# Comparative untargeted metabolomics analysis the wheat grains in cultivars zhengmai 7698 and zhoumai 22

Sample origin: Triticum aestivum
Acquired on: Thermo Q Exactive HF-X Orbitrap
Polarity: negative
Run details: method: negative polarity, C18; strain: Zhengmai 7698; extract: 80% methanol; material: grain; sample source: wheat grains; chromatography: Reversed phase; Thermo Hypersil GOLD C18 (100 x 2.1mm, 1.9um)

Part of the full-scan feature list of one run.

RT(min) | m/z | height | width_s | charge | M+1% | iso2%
1.49 | 943.2540 | 1.4e6 | 7 | - | - | -
1.49 | 748.1010 | 1.3e6 | 9 | - | - | -
1.49 | 620.1767 | 1.2e6 | 5 | - | - | -
1.49 | 441.0906 | 1.2e6 | 6 | - | - | -
1.49 | 445.1567 | 1.0e6 | 6 | - | - | -
1.50 | 528.1572 | 2.4e6 | 8 | - | - | -
1.50 | 387.2496 | 1.8e6 | 4 | - | - | -
1.50 | 539.3636 | 1.3e6 | 6 | - | - | -
1.51 | 1056.3144 | 2.7e6 | 7 | 1 | 61 | -
1.51 | 804.2308 | 1.8e6 | 3 | - | - | -
1.51 | 691.2135 | 1.4e6 | 7 | - | - | -
1.51 | 1106.3101 | 1.2e6 | 10 | - | - | -
1.51 | 378.1032 | 1.2e6 | 4 | - | - | -
1.51 | 885.2571 | 1.1e6 | 6 | - | - | -
1.51 | 593.1586 | 1.1e6 | 7 | - | - | -
1.52 | 763.1897 | 7.5e6 | 21 | 1 | 30 | -
1.52 | 417.1252 | 3.7e6 | 10 | - | - | -
1.52 | 813.2366 | 2.6e6 | 5 | - | - | -
1.52 | 1137.3425 | 1.8e6 | 5 | - | - | -
1.52 | 1146.3468 | 1.8e6 | 2 | - | - | -
1.52 | 1191.3647 | 1.4e6 | 9 | - | - | -
1.52 | 636.2220 | 1.3e6 | 5 | - | - | -
1.52 | 813.7388 | 1.3e6 | 4 | - | - | -
1.52 | 1076.3214 | 1.2e6 | 12 | - | - | -
1.52 | 586.0475 | 1.2e6 | 8 | - | - | -
1.53 | 1029.3125 | 5.1e6 | 13 | 1 | 47 | -
1.53 | 341.1542 | 4.4e6 | 5 | - | - | -
1.53 | 975.2895 | 4.2e6 | 8 | 2 | 83 | -
1.53 | 894.2619 | 3.6e6 | 7 | 2 | 84 | -
1.53 | 341.0570 | 3.2e6 | 3 | - | - | -
1.53 | 800.2399 | 2.4e6 | 19 | - | - | -
1.53 | 503.0696 | 2.3e6 | 3 | - | - | -
1.53 | 141.0184 | 2.2e6 | 47 | - | - | -
1.53 | 1163.3337 | 2.2e6 | 12 | - | - | -
1.53 | 832.2286 | 2.2e6 | 14 | - | - | -
1.53 | 898.1899 | 2.0e6 | 11 | 1 | 62 | -
1.53 | 736.1373 | 1.9e6 | 9 | 1 | 47 | -
1.54 | 1060.2430 | 1.1e6 | 6 | - | - | -
1.55 | 383.1195 | 2.9e6 | 9 | - | - | -
1.56 | 409.0965 | 4.5e6 | 12 | 1 | 15 | -
1.56 | 913.2665 | 3.8e6 | 11 | 1 | 32 | -
1.56 | 525.1443 | 3.6e6 | 10 | 1 | 26 | -
1.56 | 717.1711 | 3.2e6 | 14 | - | - | -
1.56 | 1075.3184 | 2.8e6 | 11 | - | - | -
1.56 | 633.1283 | 2.7e6 | 21 | - | - | -
1.56 | 561.1205 | 2.1e6 | 12 | - | - | -
1.56 | 751.2132 | 2.0e6 | 10 | 1 | 28 | -
1.56 | 123.0077 | 1.4e6 | 201 | - | - | -
1.56 | 965.2305 | 1.4e6 | 10 | - | - | -
1.56 | 621.0981 | 1.3e6 | 7 | - | - | -
1.56 | 929.2363 | 1.1e6 | 6 | - | - | -
1.56 | 712.1923 | 1.1e6 | 6 | - | - | -
1.57 | 607.1276 | 2.8e6 | 9 | 1 | 19 | 44
1.57 | 354.0613 | 2.7e6 | 9 | - | - | -
1.57 | 675.1377 | 2.1e6 | 17 | - | - | -
1.57 | 1127.2833 | 1.2e6 | 10 | - | - | -
1.57 | 867.2599 | 2.4e6 | 13 | 1 | 37 | -
1.57 | 821.2188 | 1.9e6 | 12 | - | - | -
1.57 | 555.1182 | 1.4e6 | 14 | - | - | -
1.59 | 133.0210 | 1.8e6 | 3 | - | - | -
1.60 | 133.0084 | 3.5e6 | 7 | - | - | -
1.60 | 132.9859 | 2.5e6 | 6 | - | - | -
1.61 | 497.1131 | 5.8e6 | 12 | 1 | 21 | -
1.61 | 587.1149 | 2.0e6 | 16 | - | - | -
1.61 | 687.1976 | 1.2e6 | 8 | - | - | -
1.61 | 425.0613 | 1.0e6 | 10 | - | - | -
1.62 | 603.1293 | 1.4e6 | 11 | - | - | -
1.62 | 456.1058 | 1.2e6 | 10 | - | - | -
1.62 | 221.5203 | 1.1e6 | 4 | - | - | -
1.63 | 733.2026 | 1.8e6 | 9 | - | - | -
1.64 | 119.0336 | 2.6e6 | 3 | - | - | -
1.64 | 113.0232 | 2.4e6 | 11 | - | - | -
1.64 | 133.0428 | 2.0e6 | 6 | - | - | -
1.64 | 779.2082 | 1.3e6 | 13 | - | - | -
1.64 | 387.1443 | 1.3e6 | 5 | - | - | -
1.64 | 440.0259 | 1.3e6 | 11 | - | - | -
1.65 | 455.1022 | 6.8e6 | 13 | - | - | -
1.65 | 112.9844 | 6.8e6 | 4 | - | - | -
1.66 | 441.0337 | 1.3e6 | 10 | - | - | -
1.66 | 549.1279 | 1.2e6 | 6 | - | - | -
1.66 | 899.2888 | 1.0e6 | 9 | 2 | 80 | -
1.67 | 439.0751 | 6.6e6 | 12 | 1 | 18 | -
1.67 | 818.2625 | 1.3e6 | 9 | 2 | 59 | -
1.69 | 133.0084 | 3.5e6 | 5 | - | - | -
1.70 | 133.0189 | 3.6e6 | 12 | - | - | -
1.71 | 133.0076 | 3.1e6 | 9 | - | - | -
1.71 | 133.0247 | 2.8e6 | 6 | - | - | -
1.71 | 132.9838 | 2.5e6 | 6 | - | - | -
1.71 | 132.9999 | 2.0e6 | 4 | - | - | -
1.71 | 623.1132 | 1.3e6 | 15 | 1 | 25 | -
1.72 | 289.0178 | 7.7e6 | 6 | 1 | 9 | -
1.72 | 347.0233 | 1.3e6 | 8 | - | - | -
1.73 | 201.0011 | 2.8e6 | 8 | - | - | -
1.73 | 252.9636 | 2.5e6 | 7 | - | - | -
1.73 | 216.9663 | 1.5e6 | 8 | - | - | -
1.74 | 222.9833 | 1.9e6 | 8 | - | - | -
1.76 | 144.9909 | 1.4e6 | 23 | - | - | -
1.78 | 619.1741 | 4.3e6 | 7 | 1 | 26 | -
1.81 | 164.9468 | 1.2e6 | 32 | - | - | -
1.84 | 701.1921 | 4.9e6 | 5 | 1 | 26 | 38
1.84 | 763.1850 | 3.5e6 | 7 | 1 | 27 | 10
1.85 | 337.0780 | 4.3e6 | 6 | 1 | 13 | -
1.85 | 733.2032 | 2.9e6 | 6 | 1 | 27 | 8
1.85 | 779.2085 | 2.4e6 | 5 | 1 | 30 | -
1.85 | 603.1785 | 2.1e6 | 7 | 1 | 22 | -
1.85 | 362.0510 | 1.6e6 | 8 | 1 | 13 | -
1.85 | 687.1974 | 1.5e6 | 6 | 1 | 26 | -
1.85 | 781.2265 | 1.1e6 | 6 | 1 | 27 | -
1.86 | 145.0133 | 2.2e6 | 11 | - | - | -
1.87 | 509.1990 | 2.9e6 | 5 | 1 | 20 | -
1.87 | 445.1831 | 2.0e6 | 6 | 1 | 23 | -
1.87 | 122.0237 | 2.0e6 | 23 | - | - | -
1.87 | 540.0543 | 1.5e6 | 10 | 1 | 25 | -
1.87 | 499.1705 | 1.2e6 | 5 | 1 | 18 | 34
1.87 | 463.1938 | 1.2e6 | 5 | 1 | 22 | -
1.88 | 158.0451 | 1.3e6 | 8 | - | - | -
1.89 | 144.0769 | 3.9e6 | 7 | 1 | 6 | -
1.89 | 212.0649 | 1.1e6 | 6 | - | - | -
1.90 | 188.0560 | 3.0e6 | 8 | 1 | 10 | -
1.91 | 827.2688 | 3.8e6 | 8 | 1 | 33 | 10
1.92 | 182.9905 | 3.2e6 | 11 | - | - | -
1.92 | 173.0448 | 2.5e6 | 21 | 1 | 9 | -
1.92 | 218.0667 | 1.1e6 | 8 | - | - | -
1.96 | 306.0561 | 1.3e6 | 10 | - | - | -
1.96 | 306.0604 | 1.2e6 | 9 | - | - | -
1.97 | 390.0293 | 1.5e6 | 10 | - | - | -
1.98 | 426.0241 | 1.7e6 | 21 | 1 | 14 | -
1.98 | 254.0783 | 1.4e6 | 9 | - | - | -
1.98 | 167.0203 | 1.3e6 | 8 | - | - | -
1.99 | 159.0291 | 3.1e6 | 20 | 1 | 8 | -
1.99 | 344.0325 | 2.5e6 | 8 | 1 | 9 | 9
1.99 | 404.0437 | 2.3e6 | 9 | 1 | 13 | -
1.99 | 359.9962 | 1.9e6 | 9 | 1 | 16 | -
1.99 | 396.0460 | 1.8e6 | 9 | 1 | 15 | -
1.99 | 288.0662 | 1.5e6 | 8 | - | - | -
1.99 | 635.1436 | 1.4e6 | 5 | 1 | 22 | -
1.99 | 358.9884 | 1.3e6 | 10 | - | - | -
1.99 | 350.0405 | 1.3e6 | 9 | - | - | -
1.99 | 228.0988 | 1.2e6 | 8 | - | - | -
2.00 | 520.0860 | 1.6e6 | 7 | 1 | 19 | -
2.01 | 128.0343 | 7.8e6 | 4 | - | - | -
2.03 | 157.0108 | 1.7e6 | 17 | - | - | -
2.09 | 203.0193 | 3.1e6 | 9 | 1 | 9 | -
2.09 | 249.0551 | 1.7e6 | 12 | - | - | -
2.11 | 116.9274 | 3.1e6 | 44 | - | - | -
2.12 | 133.0132 | 8.1e6 | 6 | - | - | -
2.13 | 161.0448 | 8.1e6 | 57 | - | - | -
2.17 | 191.0294 | 3.6e6 | 9 | - | - | -
2.17 | 191.0699 | 2.4e6 | 9 | - | - | -
2.17 | 191.0059 | 1.7e6 | 7 | - | - | -
2.17 | 141.0184 | 1.6e6 | 8 | - | - | -
2.20 | 191.0089 | 4.2e6 | 7 | 1 | 7 | -
2.20 | 204.0873 | 4.1e6 | 18 | 1 | 10 | -
2.20 | 190.9726 | 2.7e6 | 10 | 1 | 8 | -
2.20 | 191.0324 | 2.3e6 | 6 | - | - | -
2.20 | 190.9954 | 1.5e6 | 4 | - | - | -
2.20 | 448.9931 | 1.5e6 | 9 | 1 | 16 | -
2.20 | 191.0385 | 1.4e6 | 9 | - | - | -
2.20 | 248.9783 | 1.1e6 | 15 | - | - | -
2.20 | 269.0703 | 1.1e6 | 12 | - | - | -
2.21 | 235.0458 | 2.1e6 | 11 | - | - | -
2.21 | 274.9723 | 1.8e6 | 14 | - | - | -
2.21 | 289.9369 | 3.2e6 | 15 | - | - | -
2.21 | 232.9881 | 1.3e6 | 16 | - | - | -
2.22 | 213.0013 | 4.8e6 | 14 | - | - | -
2.22 | 427.0108 | 4.2e6 | 9 | 1 | 14 | 5
2.22 | 310.9693 | 2.0e6 | 14 | 1 | 11 | 39
2.22 | 234.9838 | 1.7e6 | 13 | 1 | 10 | -
2.22 | 435.9584 | 1.7e6 | 8 | 1 | 37 | -
2.23 | 259.0072 | 3.8e6 | 14 | 1 | 9 | -
2.24 | 280.9892 | 5.1e6 | 15 | - | - | -
2.24 | 217.0351 | 1.2e6 | 23 | - | - | -
2.27 | 133.0132 | 5.3e6 | 4 | - | - | -
2.27 | 116.9275 | 3.2e6 | 46 | - | - | -
2.28 | 288.1204 | 1.2e6 | 11 | - | - | -
2.30 | 160.0608 | 2.2e6 | 32 | 1 | 8 | -
2.30 | 141.0184 | 1.5e6 | 4 | - | - | -
2.31 | 177.0762 | 1.1e6 | 29 | - | - | -
2.35 | 133.0496 | 3.1e6 | 30 | - | - | -
2.35 | 196.0222 | 1.7e6 | 11 | - | - | -
2.36 | 145.0133 | 1.3e6 | 12 | - | - | -
2.36 | 168.0659 | 1.2e6 | 8 | - | - | -
2.37 | 151.0253 | 2.0e6 | 9 | - | - | -
2.38 | 130.0500 | 2.9e6 | 46 | - | - | -
2.38 | 128.9586 | 2.3e6 | 207 | - | - | -
2.39 | 141.0184 | 1.6e6 | 8 | - | - | -
2.39 | 172.0608 | 1.2e6 | 20 | - | - | -
2.40 | 330.1198 | 1.5e6 | 9 | 1 | 18 | -
2.44 | 289.0680 | 2.9e6 | 12 | 1 | 12 | -
2.45 | 279.0392 | 6.8e6 | 12 | 1 | 12 | 32
2.46 | 132.8669 | 2.8e6 | 15 | - | - | -
2.50 | 162.8384 | 5.6e6 | 13 | - | - | -
2.54 | 611.1455 | 2.4e6 | 12 | 1 | 25 | 11
2.55 | 133.0133 | 2.2e6 | 25 | - | - | -
2.57 | 182.9905 | 4.9e6 | 17 | 1 | 6 | -
2.57 | 172.9617 | 1.1e6 | 17 | - | - | -
2.58 | 244.9615 | 1.0e6 | 18 | - | - | -
2.59 | 252.9966 | 1.3e6 | 12 | - | - | -
2.60 | 160.8414 | 7.0e6 | 23 | - | - | -
2.60 | 162.8384 | 6.5e6 | 7 | 1 | 3 | 32
2.75 | 223.0281 | 1.2e6 | 32 | 1 | 9 | -
2.78 | 170.0452 | 1.5e6 | 21 | 1 | 8 | -
2.78 | 260.0236 | 1.2e6 | 11 | 1 | 9 | -
2.80 | 206.9883 | 1.7e6 | 22 | - | - | -
2.81 | 185.0062 | 1.8e6 | 23 | 1 | 6 | -
2.88 | 137.0235 | 3.4e6 | 8 | - | - | -
2.89 | 180.0660 | 6.0e6 | 16 | - | - | -
2.89 | 248.0541 | 2.5e6 | 16 | 1 | 12 | -
2.94 | 134.0462 | 3.5e6 | 54 | - | - | -
3.02 | 134.0462 | 3.9e6 | 4 | - | - | -
3.04 | 141.0184 | 1.7e6 | 41 | - | - | -
3.08 | 137.0235 | 3.3e6 | 11 | - | - | -
3.10 | 206.9724 | 2.3e6 | 178 | - | - | -
3.17 | 137.0234 | 3.4e6 | 9 | - | - | -
3.17 | 141.0184 | 1.6e6 | 9 | - | - | -
3.17 | 132.8669 | 3.7e6 | 46 | - | - | -
3.25 | 134.0463 | 5.1e6 | 14 | - | - | -
3.25 | 173.0449 | 4.4e6 | 35 | 1 | 8 | -
3.28 | 134.0462 | 5.7e6 | 2 | - | - | -
3.33 | 132.8669 | 3.4e6 | 11 | - | - | -
3.37 | 141.0184 | 1.6e6 | 5 | - | - | -
3.37 | 178.9772 | 3.1e6 | 179 | - | - | -
3.39 | 137.0235 | 3.4e6 | 15 | - | - | -
3.40 | 141.0184 | 1.7e6 | 3 | - | - | -
3.42 | 227.0672 | 1.3e6 | 16 | 1 | 10 | -
3.45 | 210.0380 | 1.1e6 | 37 | - | - | -
3.47 | 141.0184 | 1.5e6 | 2 | - | - | -
3.49 | 142.0500 | 7.1e6 | 39 | - | - | -
3.50 | 312.0953 | 5.9e6 | 19 | - | - | -
3.50 | 302.0664 | 3.9e6 | 20 | 1 | 11 | 32
3.50 | 132.8669 | 3.3e6 | 4 | - | - | -
3.50 | 266.0896 | 1.2e6 | 27 | - | - | -
3.51 | 130.0863 | 1.3e6 | 67 | - | - | -
3.56 | 141.0184 | 1.6e6 | 8 | - | - | -
3.57 | 143.0341 | 2.7e6 | 40 | 1 | 7 | -
3.58 | 295.1036 | 4.4e6 | 20 | - | - | -
3.61 | 132.8668 | 3.6e6 | 2 | - | - | -
3.61 | 143.0340 | 2.8e6 | 2 | - | - | -
3.63 | 143.0341 | 2.8e6 | 6 | - | - | -
3.65 | 141.0184 | 1.6e6 | 4 | - | - | -
3.70 | 132.8669 | 3.9e6 | 5 | - | - | -
3.70 | 205.0350 | 3.3e6 | 20 | 1 | 8 | -
3.71 | 137.0235 | 3.2e6 | 3 | - | - | -
3.72 | 132.8669 | 3.8e6 | 5 | - | - | -
3.74 | 137.0234 | 3.2e6 | 7 | - | - | -
3.75 | 141.0184 | 1.7e6 | 6 | - | - | -
3.84 | 132.8669 | 3.7e6 | 3 | - | - | -
3.84 | 141.0184 | 1.6e6 | 2 | - | - | -
3.89 | 137.0234 | 3.2e6 | 3 | - | - | -
3.89 | 141.0184 | 1.6e6 | 4 | - | - | -
3.94 | 231.9315 | 1.1e6 | 201 | - | - | -
3.97 | 256.9552 | 1.2e6 | 125 | - | - | -
3.98 | 132.8669 | 4.0e6 | 6 | - | - | -
3.99 | 190.9280 | 4.1e6 | 178 | - | - | -
4.00 | 141.0184 | 1.6e6 | 6 | - | - | -
4.04 | 146.9377 | 1.4e6 | 173 | - | - | -
4.06 | 132.8669 | 4.1e6 | 3 | - | - | -
4.09 | 132.8668 | 4.1e6 | 2 | - | - | -
4.10 | 282.0846 | 4.5e6 | 16 | - | - | -
4.10 | 207.9308 | 2.3e6 | 151 | - | - | -
4.11 | 141.0184 | 1.5e6 | 8 | - | - | -
4.11 | 136.8620 | 1.3e6 | 138 | - | - | -
4.12 | 134.8644 | 4.4e6 | 122 | - | - | -
4.12 | 132.8668 | 4.1e6 | 2 | - | - | -
4.16 | 132.8669 | 4.1e6 | 7 | - | - | -
4.18 | 141.0184 | 1.5e6 | 7 | - | - | -
4.26 | 182.0453 | 7.3e6 | 26 | - | - | -
4.26 | 138.0551 | 2.2e6 | 23 | - | - | -
4.28 | 132.8668 | 3.8e6 | 2 | - | - | -
4.29 | 141.0184 | 1.4e6 | 4 | - | - | -
4.36 | 141.0184 | 1.4e6 | 2 | - | - | -
4.40 | 158.9778 | 2.6e6 | 207 | 1 | 13 | -
4.40 | 141.0184 | 1.4e6 | 6 | - | - | -
4.45 | 146.9603 | 1.8e6 | 150 | - | - | -
4.46 | 114.9505 | 1.0e6 | 178 | - | - | -
4.49 | 198.9359 | 5.6e6 | 179 | - | - | -
4.49 | 132.8669 | 3.5e6 | 13 | - | - | -
4.49 | 164.9266 | 1.4e6 | 148 | - | - | -
4.49 | 141.0184 | 1.4e6 | 2 | - | - | -
4.53 | 141.0184 | 1.3e6 | 5 | - | - | -
4.56 | 235.9260 | 4.5e6 | 173 | - | - | -
4.59 | 137.0234 | 3.5e6 | 42 | - | - | -
4.59 | 116.9274 | 3.1e6 | 106 | - | - | -
4.61 | 411.0606 | 3.1e6 | 6 | 1 | 14 | -
4.62 | 334.0771 | 1.6e6 | 5 | - | - | -
4.63 | 248.9605 | 1.6e6 | 43 | - | - | -
4.63 | 153.0186 | 1.5e6 | 145 | - | - | -
4.65 | 144.0657 | 4.6e6 | 6 | - | - | -
4.65 | 144.0445 | 2.9e6 | 4 | - | - | -
4.65 | 205.0350 | 1.6e6 | 8 | - | - | -
4.67 | 257.0779 | 1.6e6 | 7 | 1 | 11 | -
4.67 | 153.0548 | 1.4e6 | 7 | - | - | -
4.67 | 207.0771 | 1.4e6 | 5 | 1 | 12 | -
4.67 | 325.1074 | 1.3e6 | 5 | 1 | 12 | -
4.67 | 353.1090 | 1.1e6 | 6 | - | - | -
4.68 | 641.1939 | 3.0e6 | 5 | 1 | 33 | 8
4.68 | 142.0500 | 2.9e6 | 10 | 1 | 6 | -
4.68 | 241.0353 | 2.6e6 | 6 | 1 | 11 | -
4.68 | 631.1652 | 1.8e6 | 5 | 1 | 29 | 36
4.68 | 263.0174 | 1.4e6 | 5 | 1 | 10 | -
4.69 | 144.0656 | 6.2e6 | 4 | 1 | 8 | -
4.69 | 137.0234 | 4.1e6 | 21 | - | - | -
4.69 | 157.0109 | 1.7e6 | 21 | - | - | -
4.70 | 147.0653 | 3.6e6 | 8 | 1 | 8 | -
4.70 | 153.0185 | 1.9e6 | 3 | - | - | -
4.72 | 309.1195 | 2.7e6 | 7 | 1 | 14 | -
4.72 | 128.0342 | 1.8e6 | 28 | - | - | -
4.72 | 418.0756 | 1.3e6 | 4 | - | - | -
4.73 | 350.0882 | 6.1e6 | 5 | 1 | 17 | -
4.73 | 204.0872 | 2.6e6 | 6 | 1 | 10 | -
4.73 | 306.0984 | 1.8e6 | 5 | 1 | 21 | -
4.75 | 265.0929 | 6.0e6 | 7 | 1 | 12 | -
4.75 | 729.1638 | 1.5e6 | 6 | 1 | 44 | -
4.75 | 467.1405 | 1.0e6 | 6 | - | - | -
4.76 | 1273.3853 | 7.5e6 | 3 | 1 | 59 | 26
4.76 | 683.1573 | 6.0e6 | 5 | 1 | 27 | 32
4.76 | 715.2295 | 4.1e6 | 5 | 1 | 32 | -
4.76 | 724.1168 | 3.0e6 | 5 | 1 | 48 | -
4.76 | 833.2579 | 2.9e6 | 6 | 1 | 35 | 13
4.76 | 891.2994 | 2.8e6 | 3 | 1 | 46 | -
4.76 | 151.0251 | 2.6e6 | 5 | - | - | -
4.76 | 723.1667 | 2.0e6 | 3 | 1 | 34 | -
4.76 | 383.1196 | 1.8e6 | 6 | - | - | -
4.76 | 829.1622 | 1.7e6 | 6 | 1 | 36 | -
4.76 | 156.2992 | 1.5e6 | 5 | - | - | -
4.76 | 807.1813 | 1.3e6 | 5 | 1 | 35 | -
4.76 | 799.2527 | 1.1e6 | 5 | 1 | 46 | -
4.76 | 624.3864 | 1.1e6 | 5 | - | - | -
4.76 | 737.2139 | 1.1e6 | 5 | 1 | 40 | -
4.76 | 1289.3538 | 1.1e6 | 3 | - | - | -
4.76 | 783.1550 | 1.0e6 | 6 | 1 | 32 | -
4.77 | 709.1521 | 7.1e6 | 5 | 1 | 28 | 10
4.77 | 331.0671 | 6.9e6 | 5 | 1 | 16 | -
4.77 | 267.0734 | 5.6e6 | 6 | 1 | 11 | -
4.77 | 679.1181 | 3.8e6 | 5 | 1 | 25 | 14
4.77 | 755.1579 | 3.6e6 | 5 | 1 | 30 | 9
4.77 | 131.0339 | 2.7e6 | 12 | - | - | -
4.77 | 715.1677 | 2.2e6 | 6 | 1 | 29 | -
4.77 | 688.1949 | 2.1e6 | 5 | 1 | 35 | -
4.77 | 1319.3911 | 1.4e6 | 3 | 1 | 48 | -
4.77 | 817.2626 | 1.4e6 | 6 | 1 | 52 | -
4.77 | 855.2387 | 1.2e6 | 8 | - | - | -
4.77 | 156.3034 | 1.2e6 | 5 | - | - | -
4.77 | 869.2574 | 1.1e6 | 3 | - | - | -
4.78 | 777.1399 | 2.1e6 | 5 | 1 | 28 | -
4.78 | 741.2459 | 1.3e6 | 5 | 1 | 43 | -
4.78 | 493.1202 | 1.3e6 | 5 | - | - | -
4.78 | 678.1104 | 1.1e6 | 5 | - | - | -
4.79 | 1281.4149 | 3.0e6 | 3 | 1 | 52 | 21
4.79 | 141.0183 | 1.4e6 | 4 | - | - | -
4.79 | 1303.3966 | 1.3e6 | 4 | 1 | 62 | -
4.80 | 509.1511 | 6.7e6 | 8 | 1 | 22 | -
4.80 | 691.1863 | 6.3e6 | 5 | 1 | 29 | -
4.80 | 531.1336 | 3.3e6 | 6 | 1 | 22 | -
4.80 | 115.0389 | 2.3e6 | 9 | - | - | -
4.80 | 677.1908 | 1.9e6 | 5 | 1 | 26 | -
4.80 | 417.1402 | 1.6e6 | 6 | - | - | -
4.80 | 232.0824 | 1.4e6 | 6 | - | - | -
4.80 | 577.1384 | 1.3e6 | 5 | - | - | -
4.80 | 223.0645 | 1.3e6 | 8 | - | - | -
4.80 | 123.0075 | 1.1e6 | 3 | - | - | -
4.81 | 345.0939 | 5.9e6 | 5 | 1 | 14 | -
4.81 | 413.1666 | 2.6e6 | 9 | 1 | 19 | -
4.81 | 459.1722 | 2.5e6 | 9 | 1 | 20 | -
4.81 | 499.1226 | 2.2e6 | 6 | 1 | 20 | 28
4.81 | 359.1096 | 2.1e6 | 4 | - | - | -
4.81 | 791.1853 | 2.0e6 | 5 | 1 | 29 | -
4.81 | 449.1422 | 1.3e6 | 6 | - | - | -
4.81 | 713.1692 | 1.2e6 | 4 | - | - | -
4.82 | 385.1168 | 1.3e6 | 5 | - | - | -
4.83 | 173.0448 | 3.2e6 | 8 | 1 | 9 | -
4.83 | 299.0773 | 1.1e6 | 6 | - | - | -
4.84 | 173.0812 | 1.9e6 | 6 | - | - | -
4.84 | 141.0183 | 1.3e6 | 2 | - | - | -
4.86 | 485.1877 | 3.7e6 | 5 | 1 | 19 | -
4.86 | 397.1353 | 2.2e6 | 5 | 1 | 17 | -
4.87 | 440.0813 | 3.7e6 | 5 | 1 | 17 | -
4.87 | 317.0701 | 3.1e6 | 6 | 1 | 13 | -
4.87 | 439.1823 | 2.7e6 | 5 | 1 | 21 | -
4.87 | 123.0076 | 1.3e6 | 4 | - | - | -
4.87 | 249.0615 | 1.2e6 | 6 | - | - | -
4.87 | 316.1038 | 1.0e6 | 5 | - | - | -
4.88 | 141.0184 | 1.2e6 | 16 | - | - | -
4.89 | 323.1348 | 3.1e6 | 5 | 1 | 14 | -
4.90 | 175.0605 | 7.7e6 | 7 | 1 | 8 | -
4.90 | 277.0598 | 3.5e6 | 5 | 1 | 12 | 37
4.90 | 144.9909 | 2.6e6 | 44 | - | - | -
4.90 | 355.0762 | 1.6e6 | 7 | - | - | -
4.90 | 331.1151 | 1.1e6 | 6 | - | - | -
4.91 | 363.0912 | 5.4e6 | 5 | 1 | 12 | -
4.91 | 341.0914 | 3.2e6 | 5 | 1 | 16 | -
4.91 | 242.9435 | 2.6e6 | 24 | - | - | -
4.91 | 225.0403 | 2.5e6 | 5 | 1 | 10 | -
4.92 | 222.0769 | 1.2e6 | 11 | - | - | -
4.94 | 117.0546 | 2.3e6 | 8 | - | - | -
4.94 | 335.1352 | 2.0e6 | 5 | - | - | -
4.95 | 337.1144 | 1.1e6 | 8 | - | - | -
4.97 | 367.1248 | 6.3e6 | 6 | 1 | 15 | -
4.97 | 282.9898 | 3.4e6 | 5 | 1 | 9 | -
4.97 | 225.0879 | 1.6e6 | 5 | - | - | -
